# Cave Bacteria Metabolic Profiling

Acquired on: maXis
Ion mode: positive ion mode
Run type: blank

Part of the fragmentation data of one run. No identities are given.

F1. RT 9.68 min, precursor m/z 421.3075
86.033 6
97.066 9
108.056 6
109.100 8
137.131 9
143.088 6
146.981 7
149.024 29
153.088 6
156.979 6
158.817 6
174.994 6
199.000 6
203.026 8
261.265 6
309.181 7
310.211 7
341.192 9
365.244 29
366.245 9
419.397 9
421.309 100

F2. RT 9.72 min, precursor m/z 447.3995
82.990 45
89.057 53
97.102 34
109.098 29
114.091 23
121.065 23
133.095 38
149.021 100
167.040 28
177.119 27
179.106 24
180.070 26
181.048 23
195.121 67
201.048 23
245.083 32
287.233 26
306.273 23
359.027 27
371.330 24
378.311 49
393.275 23

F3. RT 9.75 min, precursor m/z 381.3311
81.070 8
93.070 12
95.087 12
97.102 10
137.098 8
151.108 9
173.993 9
181.120 9
195.123 9
207.211 9
245.161 9
265.245 9
269.242 9
294.188 9
321.323 9
326.339 9
338.345 11
339.231 9
340.347 11
379.291 11
379.357 11
381.328 100

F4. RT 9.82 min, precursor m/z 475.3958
87.057 13
119.000 14
121.013 92
122.012 19
123.010 18
137.008 100
139.005 19
149.024 17
153.003 63
154.007 20
154.995 13
155.018 38
156.016 15
157.013 15
171.014 93
207.102 14
222.100 13
223.118 16
239.114 28
240.110 18
431.412 14
473.332 14

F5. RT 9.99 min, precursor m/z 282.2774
95.084 45
107.097 49
115.965 68
119.104 43
133.977 57
134.096 70
135.114 64
150.027 68
151.027 65
159.115 45
169.103 64
173.100 78
174.859 50
185.104 81
185.128 59
192.874 93
210.884 100
212.130 43
215.889 81
228.233 50
242.165 50
280.182 47

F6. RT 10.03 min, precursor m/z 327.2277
91.054 8
95.091 8
114.095 10
117.957 11
123.116 8
137.135 9
147.047 9
210.881 8
211.094 9
211.155 7
215.887 17
230.889 11
233.900 12
235.891 10
247.248 8
256.261 16
261.890 15
284.298 9
298.166 7
309.209 7
325.209 14
327.229 100

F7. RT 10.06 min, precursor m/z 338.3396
83.086 12
85.101 11
93.071 9
97.064 10
107.058 10
111.076 9
111.117 10
114.091 26
125.134 11
142.129 9
151.147 9
185.188 9
190.176 10
236.897 9
256.259 14
265.242 9
269.274 9
291.229 9
296.172 9
298.310 20
321.314 19
338.338 100

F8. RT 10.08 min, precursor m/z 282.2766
76.939 34
97.067 38
98.968 29
105.067 28
119.085 58
129.075 34
135.117 41
143.085 47
149.025 44
150.026 46
171.109 38
173.095 51
175.114 27
181.101 44
191.134 27
192.876 29
197.133 33
201.126 38
215.892 100
228.894 47
246.913 29
268.179 42

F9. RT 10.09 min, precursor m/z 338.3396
95.085 14
98.105 11
100.080 33
105.069 11
109.104 22
111.082 11
114.095 12
121.101 18
123.081 12
135.115 11
141.882 13
149.130 15
157.014 13
163.112 14
171.123 13
186.098 11
205.191 14
224.144 11
284.298 14
296.329 15
300.201 12
338.339 100

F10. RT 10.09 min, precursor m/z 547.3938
98.982 9
101.073 5
137.133 5
161.097 5
193.013 73
198.027 6
211.024 5
211.094 7
212.095 4
268.202 5
293.202 5
305.136 100
305.195 7
306.138 12
307.141 9
323.145 17
325.159 4
339.219 5
351.284 5
505.266 5
545.319 7
545.353 7

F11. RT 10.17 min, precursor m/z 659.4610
150.132 5
171.103 5
270.192 5
329.244 6
333.277 6
353.359 5
361.147 5
385.259 5
419.261 5
435.257 5
458.253 5
491.270 5
495.261 14
497.509 6
526.357 5
532.091 5
551.328 10
607.383 15
614.597 6
628.437 5
641.435 5
659.461 100

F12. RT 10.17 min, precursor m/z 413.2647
97.067 43
100.080 45
102.089 38
119.083 100
135.046 52
159.114 42
175.157 37
185.115 49
214.248 54
215.137 37
259.168 38
259.191 37
267.119 44
273.062 38
315.243 38
316.225 45
370.021 41
393.346 39
395.383 44
410.470 71
411.352 52
411.472 46

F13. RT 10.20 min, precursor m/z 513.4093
85.099 7
88.077 8
95.085 7
125.100 6
135.127 6
139.072 7
161.128 7
175.146 7
231.208 6
245.230 7
256.260 13
257.185 6
283.261 16
284.264 12
312.327 7
330.182 6
397.167 6
426.803 8
427.170 6
469.359 8
471.329 6
513.408 100

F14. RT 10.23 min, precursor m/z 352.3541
86.096 8
93.070 12
97.067 11
110.103 8
123.117 9
124.119 10
134.036 8
135.116 9
147.076 9
149.129 11
151.037 9
158.157 8
173.134 12
177.114 8
196.051 8
221.072 8
230.247 8
238.221 8
267.259 8
284.331 8
350.279 8
352.354 100

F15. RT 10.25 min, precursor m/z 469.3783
95.048 3
109.100 4
164.080 5
165.091 16
174.983 4
178.994 3
185.015 4
199.058 4
201.174 4
202.135 4
205.114 5
246.071 3
287.175 6
301.177 3
365.010 3
410.412 4
429.164 4
430.378 22
430.492 4
466.525 5
467.534 3
469.383 100

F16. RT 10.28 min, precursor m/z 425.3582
99.975 10
109.102 10
114.086 9
131.007 10
133.099 9
155.072 10
156.996 12
161.133 10
167.089 9
177.013 12
185.113 9
189.004 9
195.065 12
199.029 9
237.133 13
249.086 9
255.079 16
365.257 10
374.966 10
410.315 10
423.315 29
425.358 100

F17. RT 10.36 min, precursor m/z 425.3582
95.085 8
97.065 10
105.034 9
115.965 10
121.119 9
145.015 8
156.176 9
168.003 8
169.025 8
169.052 9
173.008 10
174.986 9
177.167 8
180.999 8
181.048 8
184.990 12
201.033 10
214.213 8
253.111 9
270.185 8
343.199 8
425.357 100

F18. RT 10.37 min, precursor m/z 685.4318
115.078 10
141.090 10
166.098 18
188.900 10
189.027 11
217.127 12
250.937 9
290.830 9
341.213 10
351.257 18
353.258 10
367.293 10
406.255 9
415.282 12
415.319 11
421.292 10
522.502 9
552.306 11
553.471 9
622.725 11
683.553 13
685.432 100

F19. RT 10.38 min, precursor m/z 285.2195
115.964 54
116.971 21
117.958 28
133.103 22
135.079 24
145.099 22
147.117 24
159.115 21
185.129 25
192.873 35
194.872 24
202.865 40
210.882 57
212.882 25
215.889 24
217.885 25
220.868 38
222.863 23
228.891 39
233.899 23
238.876 24
285.220 100

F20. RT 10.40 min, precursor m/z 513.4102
101.071 6
173.053 5
179.011 5
190.895 5
195.173 5
205.050 5
212.147 7
219.214 5
256.261 13
273.795 5
283.258 11
307.133 5
318.791 13
319.304 5
336.793 7
343.195 6
343.221 7
353.346 5
467.237 6
469.391 8
470.384 8
513.409 100

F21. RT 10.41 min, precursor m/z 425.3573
100.969 12
109.104 23
144.991 12
149.140 15
151.147 12
158.993 21
167.033 18
170.997 22
181.050 21
184.984 24
187.009 13
189.010 17
195.062 18
198.996 18
201.043 12
219.202 12
229.163 13
265.164 12
337.167 12
341.185 19
422.329 12
425.360 100

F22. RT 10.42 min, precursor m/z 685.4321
85.101 8
118.087 7
119.085 9
121.102 9
153.091 9
185.050 8
191.901 7
284.267 13
321.239 8
331.137 8
345.242 7
351.252 15
361.197 8
367.281 8
403.967 8
439.197 7
497.279 9
505.325 8
519.457 8
583.896 8
683.553 7
685.435 100

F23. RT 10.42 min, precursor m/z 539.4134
118.087 8
145.104 8
171.009 8
175.014 100
176.020 9
193.023 10
256.265 21
281.198 7
281.291 15
282.278 52
283.282 11
284.279 10
311.294 9
312.172 9
336.803 8
360.321 7
371.218 8
382.806 10
454.796 9
473.155 7
537.428 10
539.413 16

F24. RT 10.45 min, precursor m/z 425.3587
81.072 36
87.054 15
95.086 16
130.998 22
137.940 14
142.995 14
143.957 16
158.994 18
170.994 20
172.991 20
173.031 14
176.985 20
177.005 33
184.989 24
189.004 26
199.005 25
205.030 19
213.042 14
237.112 32
310.812 18
341.196 19
425.358 100

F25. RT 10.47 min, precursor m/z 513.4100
109.104 7
119.089 6
147.084 6
172.861 6
212.162 6
233.234 6
256.263 17
274.282 7
277.941 6
283.264 15
284.265 8
297.189 6
301.136 6
341.096 6
344.770 6
354.812 6
381.801 10
463.245 7
469.376 9
474.492 6
511.310 6
513.410 100

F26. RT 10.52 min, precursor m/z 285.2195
109.065 17
115.964 54
116.976 22
128.962 20
135.077 18
177.124 19
192.873 61
194.868 23
202.867 46
204.866 24
210.883 100
212.881 45
215.888 44
220.868 43
228.894 53
230.875 33
232.862 21
233.901 55
235.895 24
238.877 17
240.875 23
285.220 66

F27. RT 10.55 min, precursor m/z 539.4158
83.088 7
126.067 5
133.090 5
135.117 8
156.042 5
175.015 73
176.014 9
179.130 5
222.203 5
256.264 20
281.296 22
282.278 100
283.282 29
284.284 7
299.303 14
300.309 8
301.319 5
311.296 6
363.785 5
477.997 5
536.616 5
537.371 6

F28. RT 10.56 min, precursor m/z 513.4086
119.085 4
171.124 4
181.161 4
193.198 6
204.979 4
205.053 4
247.877 4
256.262 11
283.261 7
284.099 5
299.036 4
309.825 4
318.791 4
326.193 4
336.794 7
401.370 4
467.345 5
469.371 10
507.387 4
511.366 4
511.433 10
513.410 100

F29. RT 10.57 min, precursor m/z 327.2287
116.971 9
126.968 14
192.873 14
202.867 13
210.884 19
215.891 29
217.881 22
220.866 23
228.894 21
230.873 9
232.862 12
233.898 28
238.879 31
243.884 13
245.880 15
246.875 9
246.904 10
251.911 14
261.893 20
285.294 9
325.208 19
327.229 100

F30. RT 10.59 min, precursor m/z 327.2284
98.960 11
115.964 19
116.973 13
192.873 14
202.866 11
203.891 9
204.850 11
210.882 22
212.879 10
215.888 30
217.884 16
220.869 15
228.893 11
230.863 14
233.901 18
235.895 18
238.881 19
243.884 13
245.878 18
261.893 14
325.212 9
327.227 100

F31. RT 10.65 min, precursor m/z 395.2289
88.094 45
116.972 43
132.996 38
140.996 48
157.014 55
158.996 43
170.995 100
171.031 37
173.010 42
174.990 97
175.995 37
176.984 42
177.004 43
178.004 43
185.010 50
189.007 39
199.002 48
213.044 41
303.229 37
313.159 53
322.249 45
349.230 52

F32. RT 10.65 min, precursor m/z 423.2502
116.970 31
126.976 33
130.999 34
140.005 41
142.997 32
145.014 36
146.984 32
170.026 31
170.995 46
173.008 45
174.989 81
176.985 43
180.991 30
181.027 31
181.051 31
184.985 100
185.011 49
186.978 32
189.002 73
195.066 37
221.055 30
421.222 31

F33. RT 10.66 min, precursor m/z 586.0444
168.000 12
169.148 10
175.012 36
176.026 11
199.010 11
209.003 10
233.921 12
291.006 11
331.950 11
332.930 11
351.244 10
361.152 10
393.970 22
418.160 14
420.338 11
427.262 11
541.454 12
558.016 100
559.017 16
583.484 22
584.326 10
586.045 43

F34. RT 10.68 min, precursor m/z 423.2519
100.090 41
116.983 47
126.967 50
146.982 52
155.008 63
156.979 56
158.995 61
167.034 44
170.994 50
172.990 41
173.010 78
174.990 75
185.009 88
187.002 61
187.025 80
189.004 100
199.026 78
312.163 42
321.145 82
341.197 66
421.223 57
421.304 50

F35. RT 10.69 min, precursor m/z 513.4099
137.003 6
155.990 6
160.997 6
174.996 6
211.152 7
221.220 6
228.228 9
229.082 7
229.248 6
254.258 6
256.267 9
283.262 19
287.177 18
313.143 7
323.063 6
327.224 8
337.789 6
344.320 6
469.376 12
470.378 9
511.432 12
513.409 100

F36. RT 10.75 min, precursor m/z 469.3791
83.085 5
91.055 6
104.972 6
131.000 6
137.131 5
140.105 5
169.001 5
176.984 7
177.001 8
181.032 5
185.011 6
186.011 5
188.006 9
199.028 8
201.028 7
239.124 5
257.082 5
269.050 5
287.173 22
305.189 6
466.534 7
469.382 100

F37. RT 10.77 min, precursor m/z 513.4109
101.071 9
121.102 9
148.009 8
166.124 8
216.887 8
253.162 7
256.260 12
268.913 9
277.203 8
284.265 8
293.851 9
319.127 8
329.244 7
336.804 10
340.088 9
343.218 14
451.243 8
469.372 13
470.379 10
483.126 8
499.471 8
513.412 100

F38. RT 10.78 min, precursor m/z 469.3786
104.973 5
111.115 6
138.096 5
142.998 5
168.044 5
171.004 5
176.985 6
177.003 7
191.003 9
192.997 5
199.027 15
214.252 5
237.899 5
269.096 8
287.174 7
288.178 7
290.179 6
316.943 5
339.152 5
422.329 5
467.256 8
469.384 100

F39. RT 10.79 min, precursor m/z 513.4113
69.914 6
111.117 7
151.147 6
152.985 6
241.000 6
245.090 8
256.263 12
263.094 7
283.198 6
283.262 15
287.172 9
290.213 6
300.202 6
381.299 6
389.423 6
393.298 6
408.782 7
469.371 10
470.394 11
483.327 6
511.413 6
513.412 100

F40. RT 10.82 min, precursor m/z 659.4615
115.093 8
121.063 7
135.120 8
157.074 9
189.000 8
212.165 7
213.092 7
247.204 7
259.089 8
327.203 9
328.228 8
337.107 8
418.136 7
419.265 11
439.200 9
484.381 7
592.565 8
608.253 7
656.528 8
657.447 15
657.515 9
659.461 100

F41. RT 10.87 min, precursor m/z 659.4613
117.094 9
149.133 7
186.948 7
189.016 7
237.063 7
283.269 7
305.943 7
317.170 7
329.169 8
339.304 7
420.255 10
467.835 7
489.276 7
495.267 12
507.379 6
610.549 6
611.456 6
614.377 7
656.628 7
657.502 7
657.571 14
659.459 100

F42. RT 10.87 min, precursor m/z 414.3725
91.058 9
95.087 9
119.079 6
128.972 7
133.076 7
155.092 6
159.118 7
177.880 8
188.001 7
189.009 6
190.995 6
202.992 6
207.062 7
228.100 7
247.990 8
260.949 6
270.085 6
285.168 7
301.137 12
399.354 9
412.355 13
414.373 100

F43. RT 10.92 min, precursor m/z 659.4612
109.075 4
109.098 3
127.112 4
133.084 3
166.099 3
168.183 4
169.009 4
169.053 4
187.073 3
194.996 4
211.140 4
247.202 4
291.233 4
324.121 3
335.124 4
345.125 3
419.249 4
495.260 4
591.487 6
657.451 3
657.501 5
659.465 100

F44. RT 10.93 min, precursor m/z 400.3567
95.083 11
115.964 14
117.961 20
119.953 12
127.967 9
128.970 9
131.005 10
149.988 18
154.966 10
157.074 10
190.997 13
229.926 9
257.096 9
272.071 9
284.257 9
313.939 9
331.953 14
358.005 9
373.964 12
375.954 9
385.325 9
400.355 100

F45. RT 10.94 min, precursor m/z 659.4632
107.087 2
111.125 3
133.092 2
143.052 3
161.063 2
166.094 2
179.067 2
195.126 2
209.114 2
291.240 2
383.158 2
419.259 5
420.259 4
427.280 2
473.264 4
491.278 4
495.269 3
551.326 5
641.945 2
657.530 3
657.594 3
659.463 100

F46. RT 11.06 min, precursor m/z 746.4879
439.204 7
440.208 4
495.265 56
496.269 17
497.272 7
551.327 62
552.328 31
552.425 4
553.333 7
607.388 100
607.460 3
608.156 4
608.391 54
609.395 7
663.449 77
663.559 4
664.137 3
664.453 21
665.454 10
685.431 5
686.429 5
743.553 4

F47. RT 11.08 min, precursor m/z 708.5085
148.125 4
199.011 3
291.232 5
367.200 5
439.202 21
495.265 61
496.263 32
497.272 7
551.327 94
552.332 33
553.336 8
607.390 100
608.393 35
609.394 17
663.451 57
664.452 30
665.459 20
666.474 6
705.489 4
706.472 4
706.539 5
708.505 4

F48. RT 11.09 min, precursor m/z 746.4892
84.045 20
87.055 5
140.077 4
383.139 9
439.201 8
440.206 9
495.266 76
496.265 29
497.272 6
551.327 95
552.330 35
553.336 7
607.387 100
608.394 40
608.480 5
609.394 13
610.381 5
663.451 87
664.453 36
665.464 8
685.434 9
744.548 5

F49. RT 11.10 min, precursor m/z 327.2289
115.966 21
116.972 17
137.008 12
174.991 11
192.870 20
202.870 14
215.892 30
219.880 12
220.866 13
228.896 22
230.867 10
232.865 14
233.901 35
234.902 11
235.894 21
238.884 12
243.884 16
245.880 14
261.893 14
263.888 10
325.211 40
327.228 100

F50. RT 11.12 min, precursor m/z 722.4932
439.197 4
495.265 23
496.266 10
551.328 25
552.329 11
553.333 7
607.387 23
608.396 8
663.455 9
664.456 10
685.433 100
686.436 8
719.539 5

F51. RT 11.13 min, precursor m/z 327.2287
91.057 8
115.969 9
116.972 10
118.965 10
194.869 9
210.884 16
215.888 18
217.887 8
220.868 17
222.862 9
228.895 15
230.869 16
233.900 12
235.893 17
240.877 8
243.884 15
245.880 13
253.908 7
258.891 7
261.895 7
325.214 13
327.229 100

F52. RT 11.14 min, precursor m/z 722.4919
387.217 3
439.202 7
440.198 4
495.265 13
496.266 6
551.325 21
552.327 9
607.386 24
608.396 9
663.451 13
664.458 3
685.435 100
686.436 7
720.530 3

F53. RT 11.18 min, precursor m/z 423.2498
131.000 44
152.995 60
155.002 46
158.994 58
167.038 48
170.995 58
172.002 48
173.011 59
174.992 76
176.986 40
184.984 63
185.011 73
189.004 100
199.001 47
199.023 60
203.020 49
321.142 61
341.199 40
352.678 49
354.179 45
403.199 45
421.229 48

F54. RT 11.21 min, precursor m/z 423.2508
131.004 48
153.021 47
158.998 50
162.989 48
167.014 80
167.034 54
170.997 86
174.992 74
177.004 50
181.052 55
184.986 100
185.010 60
189.007 90
191.000 62
195.063 70
199.025 48
225.123 46
237.109 54
339.187 60
341.201 100
352.675 51
421.228 53

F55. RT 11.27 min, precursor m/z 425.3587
116.983 29
123.989 15
142.999 17
155.014 17
160.990 16
167.037 16
170.996 32
172.000 16
173.007 20
174.990 17
176.985 16
184.986 25
185.011 57
189.008 30
200.997 16
203.019 22
213.042 15
297.135 19
341.195 18
359.201 20
361.206 15
425.358 100

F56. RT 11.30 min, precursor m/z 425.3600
116.980 16
159.997 18
160.990 16
170.998 16
173.007 21
174.990 41
176.986 19
179.000 16
181.055 14
184.985 17
185.008 26
187.002 17
189.005 30
191.002 16
199.025 17
203.022 16
209.082 15
213.033 14
241.070 15
253.076 13
359.209 28
425.359 100

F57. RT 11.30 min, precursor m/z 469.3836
123.053 5
140.070 5
159.982 5
169.014 6
170.031 5
170.994 5
172.992 6
184.062 5
199.025 11
219.180 6
227.083 6
284.180 6
300.141 5
301.140 5
337.160 7
357.186 5
361.205 10
401.144 6
454.950 5
467.279 5
467.534 6
469.385 100

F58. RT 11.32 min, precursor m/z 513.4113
90.979 8
102.095 7
106.086 5
140.068 5
181.951 6
208.119 7
219.112 6
228.238 5
242.901 5
256.267 16
273.803 7
283.260 17
308.804 6
343.219 9
371.208 5
389.282 6
408.788 6
417.324 7
422.456 6
461.990 6
471.801 7
513.412 100

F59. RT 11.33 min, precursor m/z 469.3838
85.105 7
116.055 6
141.072 5
153.023 6
173.007 5
183.044 7
186.975 6
189.005 8
199.047 6
209.012 7
211.023 6
217.032 6
231.248 6
251.149 6
256.947 6
287.163 7
303.102 6
307.984 6
314.813 6
339.182 10
445.268 6
469.385 100

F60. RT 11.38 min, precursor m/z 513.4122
95.093 8
107.971 10
170.065 7
171.075 6
220.960 8
235.105 7
246.967 6
256.001 6
256.265 10
283.261 11
301.209 7
326.980 7
343.274 6
344.224 8
356.292 6
391.111 7
423.094 7
431.265 8
452.325 7
454.174 8
511.260 6
513.411 100

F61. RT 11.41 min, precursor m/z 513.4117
102.089 7
127.866 11
131.005 7
183.020 6
195.174 7
203.991 8
205.020 7
239.044 7
256.267 9
257.273 7
283.259 25
308.826 6
311.290 7
319.305 7
336.803 8
343.219 7
414.074 6
457.264 7
471.251 6
511.361 6
511.412 6
513.413 100

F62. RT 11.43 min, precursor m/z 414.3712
84.052 9
91.055 9
119.086 10
120.089 9
128.111 10
173.132 9
181.067 11
188.146 9
189.017 13
196.122 11
196.997 9
209.055 9
229.073 9
234.162 9
237.121 9
255.110 10
298.119 12
348.234 9
369.171 9
371.223 13
399.352 9
414.372 100

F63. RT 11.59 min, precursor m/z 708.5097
211.092 6
439.203 17
440.202 7
495.264 63
496.269 24
497.273 10
551.326 84
551.450 6
552.333 33
553.334 13
554.334 7
607.392 100
607.496 6
608.392 38
609.393 12
610.400 7
663.452 60
664.451 53
665.459 8
706.474 6
706.523 6
708.513 8
